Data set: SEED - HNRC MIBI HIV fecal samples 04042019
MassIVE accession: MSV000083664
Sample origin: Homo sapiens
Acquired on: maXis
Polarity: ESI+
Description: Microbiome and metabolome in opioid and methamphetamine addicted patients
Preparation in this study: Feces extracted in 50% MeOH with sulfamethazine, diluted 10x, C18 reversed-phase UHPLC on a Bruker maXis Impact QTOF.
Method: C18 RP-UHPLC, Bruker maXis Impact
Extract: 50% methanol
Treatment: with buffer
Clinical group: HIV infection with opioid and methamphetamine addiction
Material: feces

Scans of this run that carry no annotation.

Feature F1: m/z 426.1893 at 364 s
1. 136.922 (rel. int. 100)
2. 341.133 (rel. int. 61)
3. 154.933 (rel. int. 60)
4. 305.113 (rel. int. 40)
5. 323.124 (rel. int. 37)
6. 172.944 (rel. int. 27)
7. 359.145 (rel. int. 25)
8. 190.954 (rel. int. 18)
9. 250.163 (rel. int. 10)
10. 98.006 (rel. int. 9)
11. 324.131 (rel. int. 9)
12. 342.137 (rel. int. 7)
13. 377.158 (rel. int. 5)
14. 306.113 (rel. int. 4)

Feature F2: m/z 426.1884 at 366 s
1. 136.923 (rel. int. 100)
2. 341.134 (rel. int. 68)
3. 154.933 (rel. int. 64)
4. 172.944 (rel. int. 41)
5. 305.113 (rel. int. 33)
6. 323.123 (rel. int. 30)
7. 359.144 (rel. int. 17)
8. 342.131 (rel. int. 9)
9. 190.954 (rel. int. 8)
10. 377.151 (rel. int. 8)
11. 306.121 (rel. int. 7)
12. 98.007 (rel. int. 7)
13. 250.159 (rel. int. 4)
14. 261.176 (rel. int. 4)

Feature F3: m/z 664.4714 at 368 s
1. 133.087 (rel. int. 100)
2. 177.114 (rel. int. 53)
3. 89.061 (rel. int. 47)
4. 581.372 (rel. int. 28)
5. 175.098 (rel. int. 17)
6. 221.140 (rel. int. 16)
7. 582.379 (rel. int. 15)
8. 131.071 (rel. int. 13)
9. 87.045 (rel. int. 11)
10. 134.091 (rel. int. 9)
11. 265.168 (rel. int. 7)
12. 664.471 (rel. int. 6)
13. 102.069 (rel. int. 6)
14. 259.209 (rel. int. 6)

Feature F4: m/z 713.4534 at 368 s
1. 713.454 (rel. int. 100)
2. 133.087 (rel. int. 2)
3. 89.061 (rel. int. 1)
4. 177.114 (rel. int. 1)

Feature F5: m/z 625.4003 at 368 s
1. 625.400 (rel. int. 100)
2. 622.036 (rel. int. 87)
3. 623.039 (rel. int. 23)
4. 540.012 (rel. int. 10)
5. 477.996 (rel. int. 4)
6. 558.024 (rel. int. 4)
7. 133.087 (rel. int. 4)
8. 393.975 (rel. int. 3)

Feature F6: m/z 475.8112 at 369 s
1. 133.087 (rel. int. 100)
2. 89.061 (rel. int. 81)
3. 147.082 (rel. int. 64)
4. 437.242 (rel. int. 54)
5. 177.114 (rel. int. 43)
6. 305.161 (rel. int. 40)
7. 191.109 (rel. int. 38)
8. 349.188 (rel. int. 37)
9. 393.215 (rel. int. 35)
10. 451.237 (rel. int. 28)
11. 261.134 (rel. int. 21)
12. 173.098 (rel. int. 17)
13. 259.208 (rel. int. 15)
14. 144.078 (rel. int. 13)

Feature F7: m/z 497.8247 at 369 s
1. 133.087 (rel. int. 100)
2. 89.061 (rel. int. 73)
3. 147.082 (rel. int. 49)
4. 177.114 (rel. int. 46)
5. 437.241 (rel. int. 43)
6. 481.269 (rel. int. 40)
7. 349.188 (rel. int. 32)
8. 495.263 (rel. int. 32)
9. 393.214 (rel. int. 30)
10. 191.109 (rel. int. 25)
11. 305.160 (rel. int. 23)
12. 451.236 (rel. int. 16)
13. 144.078 (rel. int. 16)
14. 259.209 (rel. int. 14)

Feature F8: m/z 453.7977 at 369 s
1. 147.082 (rel. int. 100)
2. 133.087 (rel. int. 94)
3. 89.061 (rel. int. 84)
4. 393.215 (rel. int. 54)
5. 191.109 (rel. int. 45)
6. 437.242 (rel. int. 41)
7. 305.161 (rel. int. 40)
8. 451.235 (rel. int. 36)
9. 177.114 (rel. int. 35)
10. 349.188 (rel. int. 33)
11. 261.134 (rel. int. 27)
12. 173.098 (rel. int. 21)
13. 407.209 (rel. int. 17)
14. 87.046 (rel. int. 13)

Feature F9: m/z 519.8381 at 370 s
1. 133.087 (rel. int. 100)
2. 89.061 (rel. int. 66)
3. 177.114 (rel. int. 45)
4. 147.082 (rel. int. 38)
5. 481.269 (rel. int. 37)
6. 437.242 (rel. int. 30)
7. 393.216 (rel. int. 26)
8. 349.188 (rel. int. 23)
9. 191.109 (rel. int. 19)
10. 495.263 (rel. int. 19)
11. 144.079 (rel. int. 15)
12. 173.098 (rel. int. 13)
13. 221.141 (rel. int. 12)
14. 305.161 (rel. int. 12)

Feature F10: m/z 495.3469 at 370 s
1. 133.087 (rel. int. 100)
2. 89.061 (rel. int. 68)
3. 437.242 (rel. int. 49)
4. 147.082 (rel. int. 44)
5. 481.269 (rel. int. 41)
6. 177.114 (rel. int. 40)
7. 349.189 (rel. int. 34)
8. 393.214 (rel. int. 29)
9. 451.237 (rel. int. 21)
10. 305.162 (rel. int. 21)
11. 191.109 (rel. int. 18)
12. 144.078 (rel. int. 17)
13. 173.098 (rel. int. 13)
14. 407.210 (rel. int. 11)

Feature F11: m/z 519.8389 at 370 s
1. 133.087 (rel. int. 100)
2. 89.061 (rel. int. 72)
3. 177.114 (rel. int. 47)
4. 481.270 (rel. int. 41)
5. 147.082 (rel. int. 41)
6. 437.243 (rel. int. 31)
7. 393.215 (rel. int. 23)
8. 349.188 (rel. int. 21)
9. 191.109 (rel. int. 19)
10. 495.264 (rel. int. 19)
11. 144.078 (rel. int. 17)
12. 305.161 (rel. int. 13)
13. 259.209 (rel. int. 12)
14. 102.069 (rel. int. 12)

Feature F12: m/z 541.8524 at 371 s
1. 133.088 (rel. int. 100)
2. 89.061 (rel. int. 62)
3. 177.114 (rel. int. 47)
4. 481.270 (rel. int. 33)
5. 525.296 (rel. int. 32)
6. 147.082 (rel. int. 28)
7. 437.242 (rel. int. 24)
8. 393.216 (rel. int. 22)
9. 539.291 (rel. int. 20)
10. 144.079 (rel. int. 18)
11. 349.189 (rel. int. 15)
12. 191.109 (rel. int. 14)
13. 102.069 (rel. int. 13)
14. 166.092 (rel. int. 12)

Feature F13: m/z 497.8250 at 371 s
1. 133.087 (rel. int. 100)
2. 89.061 (rel. int. 71)
3. 147.082 (rel. int. 46)
4. 177.114 (rel. int. 43)
5. 481.269 (rel. int. 39)
6. 437.242 (rel. int. 36)
7. 393.215 (rel. int. 25)
8. 349.189 (rel. int. 23)
9. 495.264 (rel. int. 23)
10. 191.109 (rel. int. 22)
11. 305.161 (rel. int. 21)
12. 102.069 (rel. int. 15)
13. 451.237 (rel. int. 15)
14. 173.098 (rel. int. 14)

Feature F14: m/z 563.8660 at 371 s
1. 133.088 (rel. int. 100)
2. 89.061 (rel. int. 55)
3. 177.114 (rel. int. 50)
4. 525.296 (rel. int. 33)
5. 481.270 (rel. int. 26)
6. 437.242 (rel. int. 23)
7. 147.083 (rel. int. 21)
8. 144.079 (rel. int. 21)
9. 393.216 (rel. int. 17)
10. 166.092 (rel. int. 17)
11. 539.290 (rel. int. 15)
12. 221.142 (rel. int. 14)
13. 124.082 (rel. int. 12)
14. 259.209 (rel. int. 11)

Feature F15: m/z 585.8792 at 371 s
1. 133.088 (rel. int. 100)
2. 89.061 (rel. int. 60)
3. 177.115 (rel. int. 57)
4. 569.323 (rel. int. 29)
5. 525.296 (rel. int. 29)
6. 481.269 (rel. int. 26)
7. 144.079 (rel. int. 25)
8. 147.083 (rel. int. 23)
9. 166.092 (rel. int. 19)
10. 437.243 (rel. int. 19)
11. 102.069 (rel. int. 15)
12. 221.141 (rel. int. 15)
13. 393.214 (rel. int. 14)
14. 583.318 (rel. int. 14)

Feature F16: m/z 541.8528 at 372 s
1. 133.087 (rel. int. 100)
2. 89.061 (rel. int. 69)
3. 177.114 (rel. int. 48)
4. 481.269 (rel. int. 38)
5. 525.297 (rel. int. 35)
6. 147.082 (rel. int. 25)
7. 437.242 (rel. int. 24)
8. 393.215 (rel. int. 22)
9. 539.291 (rel. int. 20)
10. 144.079 (rel. int. 19)
11. 166.092 (rel. int. 17)
12. 221.141 (rel. int. 15)
13. 495.266 (rel. int. 14)
14. 191.109 (rel. int. 14)

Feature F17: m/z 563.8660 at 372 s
1. 133.088 (rel. int. 100)
2. 89.061 (rel. int. 60)
3. 177.115 (rel. int. 57)
4. 525.297 (rel. int. 38)
5. 481.270 (rel. int. 32)
6. 144.079 (rel. int. 28)
7. 147.082 (rel. int. 26)
8. 437.242 (rel. int. 25)
9. 393.216 (rel. int. 21)
10. 166.092 (rel. int. 19)
11. 539.290 (rel. int. 17)
12. 221.141 (rel. int. 14)
13. 495.263 (rel. int. 13)
14. 349.188 (rel. int. 12)

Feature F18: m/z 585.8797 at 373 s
1. 133.087 (rel. int. 100)
2. 89.061 (rel. int. 54)
3. 177.114 (rel. int. 51)
4. 525.296 (rel. int. 29)
5. 569.323 (rel. int. 28)
6. 144.079 (rel. int. 25)
7. 481.269 (rel. int. 25)
8. 166.091 (rel. int. 18)
9. 437.242 (rel. int. 18)
10. 147.082 (rel. int. 18)
11. 221.141 (rel. int. 15)
12. 393.215 (rel. int. 14)
13. 583.316 (rel. int. 13)
14. 102.069 (rel. int. 13)

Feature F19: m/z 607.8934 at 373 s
1. 133.088 (rel. int. 100)
2. 177.114 (rel. int. 60)
3. 89.061 (rel. int. 53)
4. 569.324 (rel. int. 29)
5. 144.079 (rel. int. 27)
6. 525.297 (rel. int. 26)
7. 166.092 (rel. int. 20)
8. 481.270 (rel. int. 19)
9. 147.082 (rel. int. 18)
10. 221.141 (rel. int. 17)
11. 437.242 (rel. int. 17)
12. 188.105 (rel. int. 14)
13. 102.069 (rel. int. 12)
14. 155.101 (rel. int. 12)

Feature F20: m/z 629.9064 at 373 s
1. 133.088 (rel. int. 100)
2. 89.061 (rel. int. 55)
3. 177.114 (rel. int. 51)
4. 144.078 (rel. int. 27)
5. 569.324 (rel. int. 27)
6. 613.349 (rel. int. 23)
7. 166.092 (rel. int. 20)
8. 525.296 (rel. int. 19)
9. 221.141 (rel. int. 16)
10. 481.269 (rel. int. 16)
11. 437.242 (rel. int. 13)
12. 147.082 (rel. int. 12)
13. 155.101 (rel. int. 11)
14. 188.106 (rel. int. 10)

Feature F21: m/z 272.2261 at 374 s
1. 90.056 (rel. int. 100)
2. 95.087 (rel. int. 23)
3. 109.103 (rel. int. 12)
4. 81.072 (rel. int. 8)
5. 85.103 (rel. int. 6)
6. 71.088 (rel. int. 5)
7. 67.056 (rel. int. 4)
8. 91.059 (rel. int. 3)
9. 123.119 (rel. int. 3)

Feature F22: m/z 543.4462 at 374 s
1. 272.226 (rel. int. 100)
2. 90.057 (rel. int. 84)
3. 273.229 (rel. int. 18)
4. 183.177 (rel. int. 14)
5. 91.060 (rel. int. 3)
6. 109.103 (rel. int. 3)

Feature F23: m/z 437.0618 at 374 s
1. 435.063 (rel. int. 100)
2. 437.062 (rel. int. 94)
3. 162.952 (rel. int. 24)
4. 164.950 (rel. int. 21)
5. 144.058 (rel. int. 18)
6. 273.118 (rel. int. 16)
7. 304.995 (rel. int. 11)
8. 303.988 (rel. int. 11)
9. 305.988 (rel. int. 10)
10. 306.993 (rel. int. 10)
11. 130.067 (rel. int. 5)
12. 317.008 (rel. int. 4)
13. 275.992 (rel. int. 4)
14. 119.062 (rel. int. 4)

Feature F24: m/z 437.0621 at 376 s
1. 435.064 (rel. int. 100)
2. 437.062 (rel. int. 94)
3. 162.952 (rel. int. 26)
4. 164.951 (rel. int. 23)
5. 144.058 (rel. int. 21)
6. 273.118 (rel. int. 18)
7. 303.988 (rel. int. 13)
8. 304.995 (rel. int. 13)
9. 305.989 (rel. int. 11)
10. 306.993 (rel. int. 10)
11. 130.067 (rel. int. 6)
12. 317.008 (rel. int. 4)
13. 275.993 (rel. int. 4)
14. 319.007 (rel. int. 4)

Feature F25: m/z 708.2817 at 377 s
1. 435.063 (rel. int. 100)
2. 437.062 (rel. int. 85)
3. 272.226 (rel. int. 83)
4. 90.056 (rel. int. 74)
5. 436.066 (rel. int. 24)
6. 438.065 (rel. int. 22)
7. 273.229 (rel. int. 14)
8. 183.177 (rel. int. 11)
9. 625.403 (rel. int. 5)

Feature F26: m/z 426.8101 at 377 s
1. 328.184 (rel. int. 100)
2. 284.195 (rel. int. 93)
3. 310.174 (rel. int. 81)
4. 302.205 (rel. int. 71)
5. 266.183 (rel. int. 46)
6. 90.057 (rel. int. 43)
7. 346.195 (rel. int. 23)
8. 285.197 (rel. int. 18)
9. 329.186 (rel. int. 17)
10. 241.151 (rel. int. 16)
11. 259.162 (rel. int. 15)
12. 311.175 (rel. int. 14)
13. 267.185 (rel. int. 11)
14. 303.210 (rel. int. 10)

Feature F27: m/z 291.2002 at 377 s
1. 284.193 (rel. int. 100)
2. 266.183 (rel. int. 64)
3. 259.163 (rel. int. 27)
4. 223.140 (rel. int. 25)
5. 241.150 (rel. int. 19)
6. 285.196 (rel. int. 16)
7. 277.173 (rel. int. 15)
8. 112.038 (rel. int. 13)
9. 128.004 (rel. int. 10)
10. 243.167 (rel. int. 10)
11. 267.180 (rel. int. 9)
12. 264.167 (rel. int. 7)
13. 97.990 (rel. int. 7)
14. 142.990 (rel. int. 6)

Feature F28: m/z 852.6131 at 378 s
1. 581.394 (rel. int. 100)
2. 316.191 (rel. int. 94)
3. 757.483 (rel. int. 61)
4. 311.131 (rel. int. 33)
5. 582.398 (rel. int. 32)
6. 758.487 (rel. int. 23)
7. 328.185 (rel. int. 22)
8. 752.527 (rel. int. 14)
9. 310.174 (rel. int. 10)
10. 399.223 (rel. int. 9)
11. 537.404 (rel. int. 7)
12. 583.398 (rel. int. 7)
13. 753.532 (rel. int. 7)
14. 599.403 (rel. int. 5)

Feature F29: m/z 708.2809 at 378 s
1. 435.062 (rel. int. 100)
2. 437.062 (rel. int. 91)
3. 272.226 (rel. int. 91)
4. 90.056 (rel. int. 79)
5. 436.066 (rel. int. 26)
6. 438.064 (rel. int. 22)
7. 273.229 (rel. int. 15)
8. 625.401 (rel. int. 12)
9. 183.176 (rel. int. 10)
10. 626.405 (rel. int. 5)
11. 133.087 (rel. int. 4)

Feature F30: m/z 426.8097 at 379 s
1. 328.184 (rel. int. 100)
2. 284.193 (rel. int. 94)
3. 310.173 (rel. int. 78)
4. 266.182 (rel. int. 66)
5. 302.205 (rel. int. 62)
6. 90.057 (rel. int. 52)
7. 346.194 (rel. int. 26)
8. 329.186 (rel. int. 25)
9. 259.160 (rel. int. 21)
10. 399.225 (rel. int. 18)
11. 241.151 (rel. int. 14)
12. 303.208 (rel. int. 14)
13. 272.226 (rel. int. 12)
14. 320.212 (rel. int. 11)
